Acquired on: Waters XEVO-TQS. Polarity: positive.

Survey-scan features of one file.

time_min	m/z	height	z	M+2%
3.55	140.841	1.1e7	-	-
3.55	97.881	1.1e7	-	-
3.55	141.033	1.1e7	-	-
3.55	199.229	1.1e7	-	-
3.55	158.960	1.1e7	-	-
3.55	339.301	1.1e7	-	-
3.55	140.713	1.1e7	-	-
3.55	141.161	1.0e7	-	-
3.55	414.966	1.0e7	-	-
3.55	97.817	1.0e7	-	-
3.55	158.703	1.0e7	-	-
3.55	158.896	9.9e6	-	-
3.55	158.768	9.9e6	-	-
3.55	97.689	9.8e6	-	-
3.55	159.216	9.8e6	-	-
3.55	182.199	9.7e6	-	-
3.55	140.649	9.6e6	-	-
3.55	98.202	9.5e6	-	-
3.55	159.152	9.5e6	-	-
3.55	98.009	9.4e6	-	-
3.55	181.879	9.4e6	-	-
3.55	414.902	9.3e6	-	-
3.55	159.088	9.3e6	-	-
3.55	262.480	9.2e6	-	-
3.55	420.727	9.1e6	-	-
3.55	201.022	8.9e6	-	-
3.55	198.653	8.9e6	-	-
3.55	158.832	8.9e6	-	-
3.55	141.225	8.8e6	-	-
3.55	182.007	8.8e6	-	-
3.55	182.135	8.7e6	-	-
3.55	420.919	8.7e6	-	-
3.55	420.983	8.6e6	-	-
3.55	140.585	8.5e6	-	-
3.55	158.639	8.5e6	-	-
3.55	98.266	8.4e6	-	-
3.55	420.855	8.4e6	-	-
3.55	140.777	8.3e6	-	-
3.55	181.751	8.1e6	-	-
3.55	420.663	7.8e6	-	-
3.55	181.687	7.8e6	-	-
3.55	158.383	7.7e6	-	-
3.55	181.815	7.6e6	-	-
3.55	415.158	7.5e6	-	-
3.60	200.061	4.0e7	-	-
3.60	199.805	3.8e7	-	-
3.60	200.317	2.6e7	-	-
3.60	165.938	2.1e7	-	-
3.60	262.928	2.0e7	-	-
3.60	262.672	1.8e7	-	-
3.60	263.120	1.7e7	-	-
3.60	262.864	1.7e7	-	-
3.60	263.184	1.7e7	-	-
3.60	167.667	1.3e7	-	-
3.60	167.795	1.2e7	-	-
3.60	205.119	1.2e7	-	-
3.60	198.717	1.2e7	-	-
3.60	262.544	1.2e7	-	-
3.60	204.671	1.1e7	-	-
3.60	420.791	1.0e7	-	-
3.60	200.445	8.5e6	-	-
3.60	182.071	8.5e6	-	-
3.60	199.485	8.3e6	-	-
3.60	181.943	7.9e6	-	-
3.60	420.599	7.5e6	-	-
3.66	163.889	3.6e7	-	-
3.66	163.633	3.1e7	-	-
3.66	165.874	2.2e7	-	-
3.66	165.810	2.1e7	-	-
3.66	165.746	1.9e7	-	-
3.66	165.682	1.8e7	-	-
3.66	262.800	1.7e7	-	-
3.66	165.618	1.6e7	-	-
3.66	262.736	1.6e7	-	-
3.66	199.101	1.5e7	-	-
3.66	167.987	1.4e7	-	-
3.66	165.554	1.4e7	-	-
3.66	167.859	1.4e7	-	-
3.66	168.051	1.4e7	-	-
3.66	164.914	1.4e7	-	-
3.66	164.337	1.3e7	-	-
3.66	204.991	1.2e7	-	-
3.66	198.973	1.2e7	-	-
3.66	167.603	1.2e7	-	-
3.66	165.490	1.1e7	-	-
3.66	159.024	1.1e7	-	-
3.66	263.248	1.0e7	-	-
3.66	165.234	1.0e7	-	-
3.66	168.243	9.7e6	-	-
3.66	164.593	9.1e6	-	-
3.66	205.247	8.8e6	-	-
3.66	198.589	7.8e6	-	-
3.66	206.975	7.5e6	-	-
3.66	206.655	7.4e6	-	-
3.71	164.273	2.4e7	-	-
3.71	166.066	2.4e7	-	-
3.71	166.194	2.2e7	-	-
3.71	168.115	1.4e7	-	-
3.71	198.781	1.4e7	-	-
3.71	164.786	1.4e7	-	-
3.71	199.165	1.4e7	-	-
3.71	168.179	1.3e7	-	-
3.71	165.170	1.3e7	-	-
3.71	165.106	1.3e7	-	-
3.71	164.978	1.3e7	-	-
3.71	205.183	1.3e7	-	-
3.71	204.863	1.3e7	-	-
3.71	164.722	1.2e7	-	-
3.71	164.850	1.2e7	-	-
3.71	164.658	1.2e7	-	-
3.71	165.042	1.1e7	-	-
3.71	199.293	9.6e6	-	-
3.71	166.322	9.1e6	-	-
3.71	200.958	8.6e6	-	-
3.71	201.086	8.2e6	-	-
3.71	200.894	7.6e6	-	-
3.71	163.441	7.6e6	-	-
3.76	344.870	1.3e7	-	-
3.76	344.934	1.2e7	-	-
3.76	344.486	7.9e6	-	-
3.76	129.125	7.8e6	-	-
4.71	347.943	5.0e7	-	-
4.71	347.879	4.9e7	-	-
4.71	347.815	4.7e7	-	-
4.71	348.071	4.6e7	-	-
4.71	347.751	4.4e7	-	-
4.71	348.199	4.3e7	-	-
4.71	348.007	4.2e7	-	-
4.71	348.135	4.0e7	-	-
4.71	347.687	3.9e7	-	-
4.71	347.623	3.9e7	-	-
4.71	347.559	3.6e7	-	-
4.71	348.263	3.6e7	-	-
4.71	348.327	3.2e7	-	-
4.71	347.495	2.2e7	-	-
4.71	348.391	2.2e7	-	-
4.71	348.455	1.1e7	-	-
4.71	347.431	8.1e6	-	-
4.71	348.519	8.0e6	-	-
4.71	348.903	7.4e6	-	-
4.71	349.095	7.4e6	-	-
4.94	164.914	7.8e6	-	-
6.10	139.689	2.8e7	-	-
6.10	139.625	2.7e7	-	-
6.17	140.073	3.4e7	-	-
6.17	139.945	3.3e7	-	-
6.17	139.881	3.3e7	-	-
6.17	140.009	3.3e7	-	-
6.17	140.137	3.2e7	-	-
6.17	139.817	3.1e7	-	-
6.17	140.201	3.1e7	-	-
6.17	139.753	2.9e7	-	-
6.17	140.265	2.6e7	-	-
6.17	139.561	1.7e7	-	-
6.17	140.329	1.5e7	-	-
6.17	181.111	1.5e7	-	-
6.17	181.047	1.4e7	-	-
6.17	181.175	1.4e7	-	-
6.17	180.855	1.2e7	-	-
6.17	139.497	9.5e6	-	-
6.23	180.919	1.6e7	-	-
6.23	180.983	1.5e7	-	-
6.23	181.239	1.3e7	-	-
6.23	180.727	1.3e7	-	-
6.23	180.791	1.3e7	-	-
6.23	181.303	1.1e7	-	-
6.23	180.663	1.1e7	-	-
6.28	180.599	9.7e6	-	-
7.28	139.881	1.7e7	-	-
7.28	140.201	1.5e7	-	-
7.33	140.009	1.6e7	-	-
7.33	140.073	1.6e7	-	-
7.33	139.561	1.1e7	-	-
14.82	304.092	1.8e7	-	-
14.82	304.348	1.7e7	-	-
14.82	304.028	1.7e7	-	-
14.82	304.412	1.6e7	-	-
14.82	303.900	1.4e7	-	-
14.82	118.369	7.6e6	-	-
14.87	332.259	6.9e7	-	-
14.87	332.323	6.8e7	-	-
14.87	332.451	6.7e7	-	-
14.87	332.195	6.7e7	-	-
14.87	332.067	6.6e7	-	-
14.87	332.131	6.5e7	-	-
14.87	332.003	6.4e7	-	-
14.87	332.387	6.4e7	-	-
14.87	332.515	5.9e7	-	-
14.87	331.939	5.1e7	-	-
14.87	331.875	4.5e7	-	-
14.87	332.579	4.3e7	-	-
14.87	331.811	3.7e7	-	-
14.87	332.643	3.2e7	-	-
14.87	331.747	2.3e7	-	-
14.87	332.707	2.1e7	-	-
14.87	333.283	1.9e7	-	-
14.87	333.027	1.9e7	-	-
14.87	304.284	1.9e7	-	-
14.87	304.220	1.8e7	-	-
14.87	333.091	1.8e7	-	-
14.87	304.156	1.7e7	-	-
14.87	304.476	1.7e7	-	-
14.87	332.899	1.7e7	-	-
14.87	303.964	1.7e7	-	-
14.87	333.347	1.7e7	-	-
14.87	333.219	1.7e7	-	-
14.87	333.155	1.6e7	-	-
14.87	332.963	1.6e7	-	-
14.87	333.475	1.6e7	-	-
14.87	333.411	1.6e7	-	-
14.87	332.771	1.5e7	-	-
14.87	304.540	1.5e7	-	-
14.87	333.539	1.5e7	-	-
14.87	332.835	1.5e7	-	-
14.87	303.836	1.5e7	-	-
14.87	118.113	1.0e7	-	-
14.87	118.049	1.0e7	-	-
14.87	333.603	1.0e7	-	-
14.87	118.177	9.4e6	-	-
14.87	117.793	8.8e6	-	-
14.87	303.772	8.7e6	-	-
14.87	118.305	8.2e6	-	-
14.87	333.667	8.1e6	-	-
14.87	304.604	7.7e6	-	-
14.87	117.921	7.7e6	-	-
14.93	360.234	1.9e7	-	-
14.93	360.426	1.8e7	-	-
14.93	360.554	1.7e7	-	-
14.93	360.106	1.6e7	-	-
14.93	359.914	1.6e7	-	-
14.93	359.850	1.2e7	-	-
14.93	117.985	9.5e6	-	-
14.93	360.682	9.1e6	-	-
14.93	117.857	8.9e6	-	-
14.93	118.241	8.7e6	-	-
14.98	360.170	2.1e7	-	-
14.98	360.362	2.0e7	-	-
14.98	360.490	1.9e7	-	-
14.98	360.042	1.8e7	-	-
14.98	360.298	1.6e7	-	-
14.98	359.978	1.6e7	-	-
14.98	359.786	1.1e7	-	-
14.98	360.618	1.0e7	-	-
15.14	721.255	9.9e6	-	-
15.19	721.383	1.1e7	-	-
15.19	721.191	9.5e6	-	-
15.19	721.127	8.8e6	-	-
15.19	721.319	8.1e6	-	-
15.19	721.447	8.0e6	-	-
15.19	720.999	8.0e6	-	-
15.19	721.063	7.9e6	-	-
15.19	721.575	7.4e6	-	-
16.25	810.608	9.0e6	-	-
16.25	810.736	8.8e6	-	-
16.25	810.480	7.6e6	-	-
16.30	824.561	1.1e7	-	-
16.30	824.625	8.9e6	-	-
16.30	810.352	8.3e6	-	-
16.30	810.416	8.1e6	-	-
16.30	824.369	7.9e6	-	-
16.30	810.544	7.4e6	-	-
16.35	824.433	9.0e6	-	-
16.35	824.689	8.3e6	-	-
16.35	824.113	8.2e6	-	-
16.35	824.881	7.4e6	-	-
17.72	332.899	7.8e6	-	-
17.88	131.750	8.5e6	-	-
18.04	338.340	7.4e6	-	-
18.20	150.125	1.0e7	-	-
18.20	338.212	7.4e6	-	-
18.30	303.836	8.0e6	-	-
18.35	279.189	7.8e6	-	-
18.41	149.804	1.0e7	-	-
18.41	278.869	7.5e6	-	-
18.46	124.964	7.9e6	-	-
18.51	136.168	1.3e8	-	-
18.51	136.104	1.3e8	-	-
18.51	136.040	1.3e8	-	-
18.51	135.847	1.3e8	-	-
18.51	278.997	7.5e6	-	-
18.57	135.975	1.3e8	-	-
18.57	278.741	7.6e6	-	-
18.62	136.872	1.7e7	-	-
18.62	136.808	1.6e7	-	-
18.62	132.006	1.2e7	-	-
18.67	136.296	1.3e8	-	-
18.67	135.911	1.3e8	-	-
18.67	135.783	1.3e8	-	-
18.67	304.476	1.0e7	-	-
18.67	136.552	8.6e6	-	-
18.67	279.061	8.3e6	-	-
18.72	125.156	8.6e6	-	-
18.78	137.192	1.8e7	-	-
18.78	136.680	1.4e7	-	-
18.78	132.134	1.1e7	-	-
18.78	304.220	1.0e7	-	-
18.78	131.814	9.3e6	-	-
18.78	278.933	8.3e6	-	-
18.78	137.384	8.2e6	-	-
18.83	136.232	1.3e8	-	-
18.83	135.847	1.3e8	-	-
18.83	135.655	1.3e8	-	-
18.83	136.360	1.2e8	-	-
18.83	136.424	6.7e7	-	-
18.83	137.064	1.8e7	-	-
18.83	136.744	1.5e7	-	-
18.83	136.616	1.0e7	-	-
18.83	124.900	8.2e6	-	-
18.88	135.719	1.3e8	-	-
18.88	136.936	1.7e7	-	-
18.88	132.326	9.7e6	-	-
18.93	137.000	1.9e7	-	-
18.93	279.125	7.4e6	-	-
18.99	135.591	8.6e7	-	-
18.99	135.527	3.1e7	-	-
18.99	136.488	2.7e7	-	-
18.99	137.128	1.8e7	-	-
18.99	137.256	1.7e7	-	-
19.04	137.320	1.5e7	-	-
19.04	132.070	1.0e7	-	-
19.04	149.676	8.1e6	-	-
19.09	125.220	8.9e6	-	-
19.09	125.284	7.9e6	-	-
19.25	131.878	1.0e7	-	-
19.25	125.092	9.7e6	-	-
19.30	150.060	1.1e7	-	-
19.36	124.387	1.0e7	-	-
19.36	150.253	9.7e6	-	-
19.36	150.189	9.3e6	-	-
19.48	149.932	1.0e7	-	-
19.53	132.198	1.1e7	-	-
19.53	149.740	8.3e6	-	-
19.58	226.309	9.7e6	-	-
19.58	311.902	8.5e6	-	-
19.58	312.222	7.7e6	-	-
19.64	149.996	1.0e7	-	-
19.69	124.323	1.4e7	-	-
19.69	149.868	1.1e7	-	-
19.69	132.262	1.0e7	-	-
19.80	312.158	9.6e6	-	-
19.80	131.942	9.6e6	-	-
19.85	312.286	8.4e6	-	-
19.90	311.966	8.4e6	-	-
19.95	125.028	9.5e6	-	-
20.01	150.317	9.6e6	-	-
20.22	124.835	8.6e6	-	-
20.38	312.094	9.7e6	-	-
20.59	225.669	7.4e6	-	-
21.01	139.113	7.6e6	-	-
21.48	211.777	8.2e6	-	-
21.54	227.910	8.3e6	-	-
21.59	169.139	8.6e6	-	-
21.64	227.142	9.5e6	-	-
21.64	205.951	8.8e6	-	-
21.69	226.117	1.0e7	-	-
21.69	226.694	8.7e6	-	-
21.80	226.245	9.3e6	-	-
21.80	203.006	7.8e6	-	-
21.85	81.555	1.1e7	-	-
21.96	202.302	9.1e6	-	-
21.96	121.634	8.5e6	-	-
21.96	227.974	8.4e6	-	-
21.96	154.734	7.7e6	-	-
21.96	199.805	7.6e6	-	-
22.01	144.619	1.3e7	-	-
22.01	145.195	1.3e7	-	-
22.01	154.990	1.2e7	-	-
22.01	312.030	9.4e6	-	-
22.01	228.102	8.7e6	-	-
22.01	146.923	8.7e6	-	-
22.01	350.567	8.4e6	-	-
22.01	211.905	8.4e6	-	-
22.06	81.683	1.1e7	-	-
22.06	227.206	9.2e6	-	-
22.06	199.933	8.9e6	-	-
22.06	312.094	8.1e6	-	-
22.06	104.732	7.9e6	-	-
22.12	202.686	7.6e6	-	-
22.17	169.075	8.2e6	-	-
22.17	348.135	7.8e6	-	-
22.22	81.235	1.1e7	-	-
22.22	205.439	7.7e6	-	-
22.22	146.859	7.6e6	-	-
22.22	104.924	7.6e6	-	-
22.27	81.619	1.2e7	-	-
22.27	183.416	1.1e7	-	-
22.27	154.798	9.6e6	-	-
22.27	81.811	9.2e6	-	-
22.27	185.336	8.8e6	-	-
22.27	120.226	8.8e6	-	-
22.27	224.581	7.5e6	-	-
22.33	145.259	1.1e7	-	-
22.33	212.033	8.7e6	-	-
22.33	146.987	8.4e6	-	-
22.33	105.052	8.3e6	-	-
22.38	81.427	1.3e7	-	-
22.38	163.313	1.0e7	-	-
22.38	144.555	9.9e6	-	-
22.38	142.314	9.1e6	-	-
22.38	200.189	8.6e6	-	-
